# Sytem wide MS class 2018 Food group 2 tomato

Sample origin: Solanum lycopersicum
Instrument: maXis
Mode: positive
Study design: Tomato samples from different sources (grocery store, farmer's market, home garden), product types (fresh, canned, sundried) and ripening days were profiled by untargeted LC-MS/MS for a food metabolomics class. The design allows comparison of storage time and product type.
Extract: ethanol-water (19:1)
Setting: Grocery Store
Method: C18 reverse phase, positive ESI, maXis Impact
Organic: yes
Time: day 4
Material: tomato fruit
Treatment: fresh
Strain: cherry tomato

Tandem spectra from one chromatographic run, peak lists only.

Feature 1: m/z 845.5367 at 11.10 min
497.315 3
521.308 4
589.363 3
777.549 100
778.553 50
779.556 11
780.558 3
799.534 2

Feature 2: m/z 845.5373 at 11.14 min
463.354 7
589.364 17
590.369 7
616.503 6
777.549 100
778.552 45
779.563 10
841.773 4
843.473 4
843.596 6

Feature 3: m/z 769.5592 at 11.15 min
325.214 1
487.215 1
489.235 1
513.391 2
514.395 1
637.481 1
643.454 3
644.456 2
767.460 13
769.560 100

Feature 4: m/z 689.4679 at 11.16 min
101.073 4
148.998 49
149.999 3
284.116 8
581.466 7
582.464 6
630.378 5
686.438 37
687.443 15
689.467 100

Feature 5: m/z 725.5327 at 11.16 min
226.951 1
597.488 3
598.489 2
685.433 2
686.438 1
722.503 1
723.387 1
723.510 1
725.533 100

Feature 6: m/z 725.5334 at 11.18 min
597.490 2
598.491 1
599.392 1
685.435 1
725.534 100

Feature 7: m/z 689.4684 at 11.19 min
148.997 54
150.001 3
167.008 3
284.112 7
529.439 3
581.468 10
582.475 4
686.444 26
687.435 9
689.468 100

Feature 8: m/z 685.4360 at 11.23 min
148.996 5
423.204 3
573.313 2
629.372 11
630.376 7
681.507 5
682.509 42
683.444 2
683.514 14
685.435 100

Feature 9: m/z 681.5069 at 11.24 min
90.978 1
134.980 2
629.374 4
630.372 1
678.469 2
679.467 2
681.506 100

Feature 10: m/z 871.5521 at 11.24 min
519.295 5
803.564 100
804.568 50
805.574 22
869.613 5

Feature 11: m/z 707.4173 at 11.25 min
317.871 5
481.363 15
705.362 5
707.417 100

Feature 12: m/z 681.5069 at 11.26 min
216.921 1
295.898 1
629.372 1
630.379 1
678.476 1
679.472 1
681.508 100

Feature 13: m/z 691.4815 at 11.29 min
148.997 84
167.007 6
284.114 8
531.401 3
565.468 3
581.469 5
583.486 6
584.492 3
689.464 45
691.484 100

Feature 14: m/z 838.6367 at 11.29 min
226.951 3
325.214 2
611.469 3
613.476 2
615.502 4
616.509 2
767.460 22
768.461 13
769.466 5
838.637 100

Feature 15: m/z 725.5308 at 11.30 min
163.014 24
216.923 8
583.486 20
584.482 12
597.487 21
598.499 6
685.441 10
686.442 7
723.517 7
725.532 100

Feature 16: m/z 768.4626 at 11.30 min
101.071 9
226.949 15
323.197 17
325.211 18
465.241 12
467.252 10
487.221 12
489.234 13
643.458 9
768.464 100

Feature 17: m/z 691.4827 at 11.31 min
148.997 51
150.002 2
167.008 4
284.116 3
565.474 2
583.487 6
584.489 3
691.483 100

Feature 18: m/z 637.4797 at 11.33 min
311.297 3
635.142 5
637.480 100

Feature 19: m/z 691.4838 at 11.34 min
148.997 77
150.002 2
167.007 5
284.114 5
531.405 2
565.471 3
583.486 8
584.491 3
691.483 100

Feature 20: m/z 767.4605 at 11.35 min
170.978 4
323.197 9
325.215 8
465.242 7
467.249 4
487.224 7
489.234 6
643.453 6
765.534 5
767.458 100

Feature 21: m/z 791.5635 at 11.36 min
511.322 4
521.305 11
522.307 4
789.578 7
791.565 100

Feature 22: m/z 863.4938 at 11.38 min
226.952 5
583.256 10
584.250 6
607.254 6
859.633 4
860.639 7
861.480 24
861.628 6
863.491 100

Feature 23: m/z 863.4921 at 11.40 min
226.951 6
583.261 4
584.260 5
607.249 6
608.244 6
859.628 7
860.631 8
861.475 24
863.493 100

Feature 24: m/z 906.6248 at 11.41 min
767.461 26
768.456 10
769.465 5
838.640 100
839.641 54
840.647 18
841.547 5
841.648 4
903.653 15
904.659 14

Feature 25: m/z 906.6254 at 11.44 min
226.956 8
767.459 32
768.469 17
769.482 5
838.556 7
838.640 100
839.643 60
840.645 17
903.658 23
904.664 13

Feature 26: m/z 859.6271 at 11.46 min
216.922 11
226.952 21
583.256 8
607.240 14
857.204 12
857.584 11
857.645 9
859.628 100

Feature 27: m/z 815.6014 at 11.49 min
158.964 10
226.952 7
262.251 4
280.265 7
618.580 4
636.591 13
637.599 6
654.610 5
813.661 9
815.600 100

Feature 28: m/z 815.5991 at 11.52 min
158.962 7
226.952 10
654.604 5
753.551 17
754.557 8
812.602 6
813.112 5
813.583 5
813.649 5
815.600 100

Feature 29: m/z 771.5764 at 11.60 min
323.196 3
488.210 3
639.514 4
640.491 4
705.412 3
768.460 27
769.468 20
771.575 100

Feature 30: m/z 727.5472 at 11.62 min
598.499 2
685.437 3
686.443 2
725.563 1
727.549 100

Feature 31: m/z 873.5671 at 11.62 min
521.304 4
805.581 100
806.584 43
807.586 14
827.568 2
871.511 2
871.609 2

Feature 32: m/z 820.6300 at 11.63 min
767.456 3
820.628 100

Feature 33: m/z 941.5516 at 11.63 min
521.307 4
805.582 100
806.584 57
807.589 12
828.560 4

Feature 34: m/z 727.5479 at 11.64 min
295.895 1
598.488 2
685.434 43
685.523 2
686.436 22
687.441 5
725.480 2
727.549 100

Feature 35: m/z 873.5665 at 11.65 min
226.952 5
521.309 7
525.338 3
805.464 2
805.582 100
806.469 3
806.583 50
807.588 15
808.587 2
871.506 6

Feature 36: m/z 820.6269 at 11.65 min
226.952 8
685.430 13
686.437 7
767.459 5
818.586 6
820.628 100

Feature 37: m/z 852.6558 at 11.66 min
226.953 2
613.484 3
705.498 3
783.458 3
831.516 7
852.655 100

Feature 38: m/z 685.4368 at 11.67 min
683.522 5
685.437 100

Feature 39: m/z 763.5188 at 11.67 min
101.071 100
102.073 14
170.980 7
226.954 9
613.485 8
635.465 28
636.470 16
637.482 7
760.419 7
761.473 20

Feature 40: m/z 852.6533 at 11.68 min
188.119 2
613.479 6
705.506 4
783.458 2
831.518 8
832.521 2
849.630 2
852.656 100

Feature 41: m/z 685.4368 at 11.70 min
683.525 3
685.437 100

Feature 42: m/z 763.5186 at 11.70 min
59.062 3
101.071 100
102.076 4
226.950 4
487.216 3
551.329 3
635.472 14
636.469 3
653.479 3
761.467 10

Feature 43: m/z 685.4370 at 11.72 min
683.523 1
685.437 100

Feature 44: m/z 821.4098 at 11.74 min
162.101 2
685.357 2
685.436 100
686.440 56
687.445 15
767.456 2

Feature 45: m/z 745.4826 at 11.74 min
148.998 39
597.493 18
598.487 9
619.470 42
620.474 21
621.473 6
685.438 100
686.438 34
687.446 11
745.477 39

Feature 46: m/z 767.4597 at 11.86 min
170.978 5
226.950 16
323.191 4
325.208 7
465.236 6
487.229 4
489.242 5
615.503 5
765.542 8
767.458 100

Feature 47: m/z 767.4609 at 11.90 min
170.978 8
226.954 17
295.893 6
323.195 9
465.240 11
487.216 9
489.234 7
615.508 8
616.493 10
767.458 100

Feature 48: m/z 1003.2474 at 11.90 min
226.952 6
355.070 7
356.066 8
359.028 6
768.463 5
863.503 12
864.507 9
865.502 6
1001.735 6
1003.243 100

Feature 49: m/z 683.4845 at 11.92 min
90.977 4
195.967 3
220.950 3
226.959 3
317.882 6
559.519 4
615.496 100
616.503 41
617.505 5
680.468 4

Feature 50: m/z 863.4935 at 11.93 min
226.950 5
559.520 8
560.510 5
583.247 5
607.247 10
739.524 5
740.532 4
861.470 10
861.646 3
863.491 100

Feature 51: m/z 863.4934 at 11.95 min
226.948 13
559.517 17
560.520 5
583.256 6
607.255 9
739.525 6
861.469 7
861.630 4
861.666 6
863.490 100

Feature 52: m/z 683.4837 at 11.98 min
90.978 3
359.257 2
559.514 2
615.496 100
616.500 45
617.497 10

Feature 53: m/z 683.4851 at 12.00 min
90.976 3
313.273 2
615.497 100
616.500 48
617.504 10

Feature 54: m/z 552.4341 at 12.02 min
95.089 5
145.103 6
159.114 6
171.115 9
205.157 11
459.368 7
460.364 5
472.372 10
473.373 5
550.631 100

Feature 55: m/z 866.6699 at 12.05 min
607.250 2
615.496 2
863.488 16
864.491 11
866.670 100

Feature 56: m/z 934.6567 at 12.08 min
226.952 3
767.454 4
768.463 3
863.489 17
864.498 11
865.497 4
866.668 100
867.674 54
868.681 10
932.214 4

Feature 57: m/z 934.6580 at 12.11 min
226.951 5
767.467 5
863.493 23
864.495 18
865.482 5
866.667 100
867.676 57
868.676 17
931.215 5
932.210 6

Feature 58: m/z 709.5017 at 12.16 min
317.883 5
641.511 100
642.514 55
706.144 10
706.481 13
706.820 6
707.162 13

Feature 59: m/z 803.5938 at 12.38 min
187.037 77
188.038 6
205.049 9
226.951 16
317.877 4
639.550 81
640.552 47
641.554 16
761.407 11
803.595 100

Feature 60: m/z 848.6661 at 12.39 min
226.952 6
280.263 5
665.620 5
683.637 5
848.658 100

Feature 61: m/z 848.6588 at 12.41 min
226.948 3
280.264 3
664.619 2
665.628 4
683.642 3
848.660 100

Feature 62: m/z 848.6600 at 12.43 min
226.958 1
263.257 1
665.632 2
683.654 1
848.661 100

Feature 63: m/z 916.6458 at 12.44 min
848.659 100
849.664 61
850.670 32
851.677 14
913.179 4
913.626 4
914.182 7

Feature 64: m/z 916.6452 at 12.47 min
226.950 5
848.661 100
848.753 4
849.659 52
850.672 30
851.677 16
852.658 5
870.640 7

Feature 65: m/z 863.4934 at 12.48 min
226.952 5
607.256 8
861.486 6
863.492 100

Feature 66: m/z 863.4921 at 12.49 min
216.923 6
226.948 13
607.251 9
863.495 100

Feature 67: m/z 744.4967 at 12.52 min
148.998 48
597.490 13
599.498 8
619.469 18
620.483 7
621.489 19
741.437 14
741.995 7
742.444 6
744.493 100

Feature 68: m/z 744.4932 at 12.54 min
148.997 42
597.492 8
599.508 9
619.473 25
620.470 8
621.489 19
741.444 8
742.448 8
742.494 8
744.493 100

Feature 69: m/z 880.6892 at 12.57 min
158.969 6
880.685 100

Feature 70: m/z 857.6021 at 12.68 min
678.636 6
696.664 5
789.619 100
790.621 50
791.617 16
811.595 13
812.600 7
855.194 6

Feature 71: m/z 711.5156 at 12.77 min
90.978 3
643.529 100
644.531 41
645.537 11
709.154 3
709.186 3

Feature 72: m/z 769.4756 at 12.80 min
170.979 4
226.951 5
325.213 16
467.250 10
468.258 3
487.220 4
489.233 12
766.450 12
767.457 14
769.477 100

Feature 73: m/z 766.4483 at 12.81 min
323.196 14
325.210 18
465.234 15
467.255 21
489.236 35
763.508 66
763.841 100
764.177 72
764.510 41
766.446 39

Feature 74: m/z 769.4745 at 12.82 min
170.981 7
226.951 6
325.210 17
467.251 12
468.259 4
489.232 11
490.236 5
766.446 13
767.458 19
769.475 100

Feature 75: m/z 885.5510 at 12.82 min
547.234 62
548.235 26
549.240 8
606.247 22
607.258 100
608.258 40
609.257 10
881.688 31
882.692 19
885.554 56

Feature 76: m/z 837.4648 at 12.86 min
226.955 7
467.258 10
765.442 11
766.448 15
767.454 15
768.457 7
769.477 100
770.479 66
771.486 16
835.628 5

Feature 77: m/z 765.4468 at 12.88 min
170.978 8
323.195 13
325.209 12
465.243 12
467.251 11
487.219 14
489.232 15
763.507 58
763.840 75
765.443 100

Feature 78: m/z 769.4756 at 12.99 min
170.978 5
226.950 3
323.197 5
325.212 12
467.252 9
489.235 12
765.449 5
766.450 24
767.457 11
769.476 100

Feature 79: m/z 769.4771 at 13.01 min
323.200 4
325.213 13
467.255 9
487.222 5
489.236 13
490.239 4
765.448 5
766.448 28
767.454 13
769.476 100

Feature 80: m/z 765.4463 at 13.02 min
170.980 7
323.196 12
324.195 4
325.210 8
465.236 12
467.255 9
487.221 15
488.226 5
489.236 8
765.445 100

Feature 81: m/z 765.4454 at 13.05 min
170.980 8
323.195 16
324.200 4
325.211 9
465.236 11
467.254 9
487.221 15
488.230 3
489.235 9
765.444 100

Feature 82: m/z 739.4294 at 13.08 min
148.998 54
459.189 21
461.202 22
462.208 7
465.235 10
595.472 24
617.454 43
618.456 8
737.502 6
739.429 100

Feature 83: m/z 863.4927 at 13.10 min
583.257 7
584.255 3
607.251 8
608.255 2
641.510 4
739.511 3
740.519 2
761.409 2
861.475 23
863.492 100
